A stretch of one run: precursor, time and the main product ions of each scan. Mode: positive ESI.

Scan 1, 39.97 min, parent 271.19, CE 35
104.96 5
124.13 8
129.13 10
147.19 9
155.12 8
159.17 5
203.30 6
213.65 8
215.17 14
226.24 6
228.22 100
229.21 17
230.36 17
231.22 10
240.73 7
243.54 5
250.84 15
253.21 20
254.43 8
255.28 6
256.11 8
271.21 63

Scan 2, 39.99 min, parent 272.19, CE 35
148.06 9
186.98 9
197.26 9
200.98 6
215.21 9
216.38 12
224.89 9
227.24 14
228.12 100
230.26 6
231.11 5
237.43 6
254.25 8

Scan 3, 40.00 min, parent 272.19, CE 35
112.73 6
177.26 4
183.05 5
185.10 11
191.15 5
203.14 6
215.38 6
228.30 100
230.05 25
231.01 15
232.11 8
235.37 9
252.89 6
253.84 32
255.23 18
272.43 5

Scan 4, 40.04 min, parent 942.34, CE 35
575.31 10
603.32 7
635.23 100
909.88 4

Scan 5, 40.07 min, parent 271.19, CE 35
149.25 5
155.10 14
159.24 7
162.14 8
163.02 6
169.17 4
174.18 7
176.98 8
189.05 10
211.41 7
225.10 6
226.11 6
228.26 100
230.12 19
231.09 6
231.91 9
250.57 13
253.19 41
254.18 12
255.33 19
271.26 51

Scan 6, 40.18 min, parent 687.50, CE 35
429.99 7
573.42 42
574.44 63
575.42 100
640.92 7
641.78 5
656.36 6

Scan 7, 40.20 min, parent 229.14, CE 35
95.15 5
109.17 5
129.09 4
151.22 4
175.21 61
176.17 9
186.90 10
193.12 100
194.21 11
210.18 41
211.13 71
212.10 6

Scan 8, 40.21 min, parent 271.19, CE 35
105.15 7
127.08 7
134.92 8
153.18 6
177.14 22
194.20 4
203.88 6
206.99 4
212.96 4
215.08 9
225.10 6
226.64 4
228.12 100
230.31 12
231.03 14
232.31 8
253.02 10
254.07 33
255.17 46
271.26 74

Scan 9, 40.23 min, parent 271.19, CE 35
109.20 20
119.14 5
126.92 6
135.22 10
140.81 6
147.17 12
158.91 6
161.18 13
163.00 12
197.17 27
213.35 7
215.11 33
217.39 8
224.63 9
228.23 100
230.11 25
231.05 10
236.20 12
242.92 6
248.90 12
255.44 48
271.33 43

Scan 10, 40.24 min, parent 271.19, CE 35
126.97 6
133.91 5
157.61 7
163.39 5
182.40 5
228.26 100
228.90 5
229.79 4
230.96 7
253.11 26
254.42 15
255.25 18
271.24 10

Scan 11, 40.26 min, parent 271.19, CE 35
107.19 6
126.86 7
147.38 8
163.10 13
175.07 15
197.13 10
214.32 8
225.29 15
226.25 6
228.18 100
230.12 22
231.09 33
244.17 5
254.30 17
255.09 13
271.12 78

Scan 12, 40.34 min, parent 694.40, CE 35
243.21 6
261.26 9
335.32 19
353.13 63
423.16 5
497.22 100
514.30 17
514.98 38
647.70 5
658.54 6
659.24 40
676.18 5
676.80 30

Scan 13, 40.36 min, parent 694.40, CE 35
243.29 6
261.28 12
335.34 14
353.21 69
497.28 100
514.72 52
659.26 48
676.61 25

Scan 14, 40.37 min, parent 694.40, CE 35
243.22 6
261.18 12
335.22 17
353.16 71
497.23 100
514.23 15
514.84 42
658.53 4
659.26 42
676.77 19

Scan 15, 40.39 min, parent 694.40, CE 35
243.21 7
261.29 11
335.39 15
352.71 5
353.32 67
497.24 100
513.97 8
514.81 47
659.13 46
675.98 4
676.74 20

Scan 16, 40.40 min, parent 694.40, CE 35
243.25 6
261.24 12
335.25 17
353.21 68
497.21 100
513.94 8
514.85 49
659.17 47
676.23 7
676.91 20

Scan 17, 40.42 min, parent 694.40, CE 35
243.17 5
261.25 12
335.26 16
353.27 75
497.26 100
514.02 6
514.86 52
659.12 47
676.73 21

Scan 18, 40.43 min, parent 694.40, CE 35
243.18 8
261.29 9
335.33 17
353.25 73
497.22 100
514.08 7
514.76 45
659.17 45
676.72 23

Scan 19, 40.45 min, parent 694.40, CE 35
243.26 5
261.19 12
335.39 17
353.18 77
497.21 100
514.03 9
514.80 46
659.13 48
676.72 20

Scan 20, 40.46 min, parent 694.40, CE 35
243.21 6
261.31 12
335.35 15
353.17 76
497.12 100
514.26 12
514.96 43
659.24 39
676.10 4
676.92 22

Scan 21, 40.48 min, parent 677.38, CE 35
243.31 7
261.18 19
335.20 16
353.28 81
405.18 4
497.35 100
514.65 14
659.27 43

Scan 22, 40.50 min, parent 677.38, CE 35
243.22 8
261.29 17
335.21 20
353.16 81
479.23 5
497.17 100
514.76 16
659.14 48

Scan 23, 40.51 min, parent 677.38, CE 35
243.26 11
261.23 16
335.21 24
353.30 83
479.33 7
497.22 100
514.87 14
658.70 6
659.33 48

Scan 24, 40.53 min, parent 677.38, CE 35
243.22 11
261.27 16
335.25 22
353.19 76
497.29 100
514.18 7
514.92 15
659.09 41

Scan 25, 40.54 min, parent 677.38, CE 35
243.29 8
261.14 20
335.22 29
353.20 100
479.26 6
497.21 99
514.78 24
659.16 48

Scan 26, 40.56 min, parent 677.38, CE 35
243.32 7
261.23 22
335.25 20
353.31 80
461.23 5
479.30 4
497.19 100
514.12 5
514.89 17
659.11 47

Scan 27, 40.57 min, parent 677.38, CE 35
243.18 10
261.17 18
335.32 25
353.19 84
461.39 5
479.21 6
497.31 100
514.92 14
659.23 50

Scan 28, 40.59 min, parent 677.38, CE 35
243.25 12
261.26 15
335.29 25
353.28 80
479.36 7
497.25 100
514.76 20
659.14 44

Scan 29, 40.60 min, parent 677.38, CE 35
243.25 10
261.32 16
335.30 19
353.21 82
479.30 5
497.23 100
514.94 12
659.18 35

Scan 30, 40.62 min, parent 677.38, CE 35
243.22 9
261.26 18
335.35 20
353.25 86
497.22 100
514.50 13
515.18 6
658.67 7
659.29 49

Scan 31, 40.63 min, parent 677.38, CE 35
243.19 11
261.29 19
335.35 24
353.20 91
461.39 4
479.28 5
497.24 100
514.69 14
515.38 6
659.14 44

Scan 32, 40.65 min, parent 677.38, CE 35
243.23 8
261.31 22
335.34 20
353.18 93
479.25 5
497.17 100
514.19 4
514.89 16
659.12 54

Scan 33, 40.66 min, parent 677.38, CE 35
243.24 10
261.24 18
335.34 24
353.25 85
479.37 4
497.24 100
514.48 9
515.08 10
659.14 44

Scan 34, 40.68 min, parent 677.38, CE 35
243.36 6
261.29 16
335.29 20
353.26 81
461.14 5
497.32 100
514.34 10
515.08 10
659.17 44

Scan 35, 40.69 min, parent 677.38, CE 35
243.31 11
261.25 19
335.23 21
353.17 83
479.25 6
497.35 100
514.85 20
659.23 44

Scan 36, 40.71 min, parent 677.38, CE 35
243.26 7
261.24 22
335.25 24
353.32 87
405.37 4
497.30 100
514.39 5
515.08 13
659.19 42

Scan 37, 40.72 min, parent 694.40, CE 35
243.17 6
261.22 11
335.22 16
352.70 5
353.33 68
497.18 100
514.14 12
514.92 43
659.22 46
676.06 5
676.87 19

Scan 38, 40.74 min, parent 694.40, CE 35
243.19 6
261.28 11
335.21 14
353.15 67
497.25 100
514.05 7
514.75 45
659.26 51
676.74 23

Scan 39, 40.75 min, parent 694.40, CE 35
243.28 9
261.29 14
335.40 17
353.17 81
497.21 100
514.14 9
514.82 41
659.16 43
676.82 23

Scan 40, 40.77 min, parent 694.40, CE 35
243.23 7
261.24 13
335.27 18
353.16 74
496.72 9
497.33 100
514.10 6
514.81 47
659.18 49
676.83 21

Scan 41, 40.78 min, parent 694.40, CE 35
243.23 6
261.24 13
335.30 17
353.21 75
497.19 100
513.79 5
514.76 45
659.22 45
676.63 23

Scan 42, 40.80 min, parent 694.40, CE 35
243.21 6
261.34 13
335.23 16
353.25 67
497.24 100
514.72 46
659.25 44
676.63 24

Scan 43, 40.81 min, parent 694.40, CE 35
243.31 7
261.14 12
335.27 19
353.15 77
497.29 100
514.16 14
514.95 37
659.19 50
676.65 23

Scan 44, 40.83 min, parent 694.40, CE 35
243.20 5
261.30 8
335.27 14
353.22 65
497.28 100
514.19 13
514.86 33
659.24 44
676.29 9
676.93 16

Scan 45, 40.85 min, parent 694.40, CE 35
243.26 6
261.21 11
335.28 16
353.18 65
497.21 100
514.74 48
659.08 43
676.25 6
676.87 16

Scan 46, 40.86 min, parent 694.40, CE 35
243.23 7
261.27 11
335.24 17
353.21 78
497.32 100
514.10 6
514.75 46
659.24 46
676.67 21

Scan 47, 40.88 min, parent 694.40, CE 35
243.25 6
261.28 10
335.24 18
353.28 66
497.23 100
514.21 6
514.82 40
659.16 46
676.08 4
676.80 18

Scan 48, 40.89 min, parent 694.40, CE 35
243.31 6
261.32 11
335.27 20
353.29 75
497.25 100
514.01 8
514.91 43
659.18 50
676.62 28

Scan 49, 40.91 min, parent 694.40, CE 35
243.21 6
261.35 15
335.33 19
353.25 72
479.30 4
496.66 4
497.29 100
514.69 49
659.09 49
676.73 21

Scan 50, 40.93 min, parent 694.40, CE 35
243.25 5
261.26 14
335.37 19
353.18 83
497.16 100
514.15 11
514.80 40
659.10 49
676.72 23

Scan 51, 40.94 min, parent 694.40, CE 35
243.25 5
261.34 12
335.31 17
353.19 72
497.21 100
513.93 7
514.72 47
659.13 47
676.73 20

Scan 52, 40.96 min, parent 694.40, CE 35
243.20 5
261.27 12
335.29 19
353.17 75
497.30 100
514.05 11
514.92 43
659.15 46
676.32 7
676.98 15

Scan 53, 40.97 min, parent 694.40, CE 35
243.34 5
261.33 11
335.28 19
353.19 73
497.18 100
514.10 14
514.89 47
659.11 49
676.82 26

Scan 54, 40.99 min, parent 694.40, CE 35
243.23 6
261.33 13
335.36 20
352.69 5
353.33 60
497.21 100
514.03 9
514.77 44
659.21 42
675.94 5
676.86 22

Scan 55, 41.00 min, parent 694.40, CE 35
243.26 6
261.31 14
335.33 17
353.16 71
497.15 100
514.06 14
514.81 47
659.25 49
676.67 25

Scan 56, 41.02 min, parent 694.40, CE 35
243.17 6
261.22 12
335.37 15
353.24 72
497.21 100
514.14 9
514.91 45
659.07 44
675.97 6
676.74 18

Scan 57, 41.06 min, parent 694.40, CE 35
243.17 8
261.37 10
335.25 18
353.14 81
497.15 100
514.39 34
515.00 25
659.15 45
676.13 4
676.73 22

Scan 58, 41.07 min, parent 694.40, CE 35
243.27 5
261.14 12
335.30 19
353.24 72
497.22 100
513.86 6
514.81 56
659.14 50
676.69 18

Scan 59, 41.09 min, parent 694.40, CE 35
243.22 5
261.20 13
335.22 15
352.69 7
353.33 73
497.23 100
514.11 8
514.74 41
659.20 49
676.11 6
676.82 28

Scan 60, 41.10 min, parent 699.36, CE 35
365.19 5
537.30 100
538.33 28
539.39 5

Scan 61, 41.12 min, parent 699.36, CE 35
365.22 5
537.40 100
538.36 29

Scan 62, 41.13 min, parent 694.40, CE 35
243.21 9
261.28 17
335.38 19
353.18 87
497.27 100
513.87 9
514.87 55
659.06 48
676.63 28

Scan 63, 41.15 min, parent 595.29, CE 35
335.22 100
559.14 7
576.51 5
577.12 27

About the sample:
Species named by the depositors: Arabidopsis thaliana
Instrument: LTQ-FT (Thermo Fisher Scientific)
Sample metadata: ecotype: T87; organism: Arabidopsis thaliana; tissue: culture cell
Study: Arabidopsis thaliana T87 culture cell metabolite analysis
Repository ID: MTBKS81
